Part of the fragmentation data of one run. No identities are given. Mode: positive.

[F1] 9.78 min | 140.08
<mass_to_charge>140.0816 123.0916 123.0555 122.0713 116.9720 112.0870 111.0920</mass_to_charge>
<intensity>0.84 0.18 0.06 0.48 1.00 0.03 0.05</intensity>

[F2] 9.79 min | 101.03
<mass_to_charge>101.1076 101.0713 101.0349</mass_to_charge>
<intensity>0.24 1.00 0.75</intensity>

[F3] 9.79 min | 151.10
<mass_to_charge>151.0976 134.0713 124.0870 123.0794 111.0793 110.0715 109.1015 109.0760 109.0648 107.0856 107.0606</mass_to_charge>
<intensity>1.00 0.11 0.13 0.02 0.77 0.53 0.03 0.08 0.02 0.06 0.02</intensity>

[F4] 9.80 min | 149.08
<mass_to_charge>149.0819 140.0816 132.0555 131.0491 122.0713 121.1012 121.0395 121.0285 111.0444 109.0638 108.0684 108.0561 107.0604 105.0337</mass_to_charge>
<intensity>1.00 0.15 0.04 0.02 0.54 0.05 0.04 0.21 0.01 0.02 0.17 0.15 0.11 0.26</intensity>

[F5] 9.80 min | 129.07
<mass_to_charge>112.0952 111.0920 111.0806 101.0711 101.0598</mass_to_charge>
<intensity>1.00 0.10 0.04 0.02 0.02</intensity>

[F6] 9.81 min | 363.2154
<mass_to_charge>345.2068 298.8358 295.0915 289.1425 277.1428 261.1501 239.0918 220.1855 203.0698 165.9413 158.9640 151.0654 149.0232 140.8875</mass_to_charge>
<intensity>0.21 0.06 0.06 0.10 0.09 0.08 0.09 0.05 0.05 0.05 0.60 0.05 1.00 0.04</intensity>

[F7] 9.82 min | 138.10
<mass_to_charge>138.1023 121.0761 115.0506 111.0919 111.0553 110.0711 109.0762</mass_to_charge>
<intensity>1.00 0.31 0.01 0.09 0.01 0.02 0.01</intensity>

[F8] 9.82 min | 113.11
<mass_to_charge>113.1074 113.0904 113.0836 113.0713 113.0601</mass_to_charge>
<intensity>1.00 0.74 0.15 0.56 0.12</intensity>

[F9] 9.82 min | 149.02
<mass_to_charge>149.0232 140.0816 132.0553 131.0493 122.0713 121.1012 121.0651 121.0286 109.0638 108.0683 108.0559 107.0606 105.0338</mass_to_charge>
<intensity>1.00 0.11 0.03 0.03 0.42 0.05 0.01 0.15 0.03 0.09 0.10 0.08 0.20</intensity>

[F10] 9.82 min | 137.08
<mass_to_charge>137.0819 120.0556 110.0788 110.0716 109.1013 109.0766 109.0649</mass_to_charge>
<intensity>1.00 0.02 0.03 0.21 0.03 0.02 0.07</intensity>

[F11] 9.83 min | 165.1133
<mass_to_charge>165.1135 148.0867 138.1026 137.0962 137.0597 125.0944 124.0870 123.0918 123.0667 122.0713 119.0859 111.0919 109.0766 107.0604</mass_to_charge>
<intensity>1.00 0.34 0.06 0.05 0.05 0.10 0.62 0.10 0.10 0.16 0.06 0.12 0.05 0.10</intensity>

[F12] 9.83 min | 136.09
<mass_to_charge>136.0868 121.1023 119.0605 116.9301 109.0762 109.0112 107.0609</mass_to_charge>
<intensity>1.00 0.01 0.09 0.01 0.29 0.02 0.02</intensity>

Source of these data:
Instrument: qExactive
Method: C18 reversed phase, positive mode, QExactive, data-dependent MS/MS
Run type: blank
Title: Fermentation Festival Samples GNPS
Keywords: Fermentation
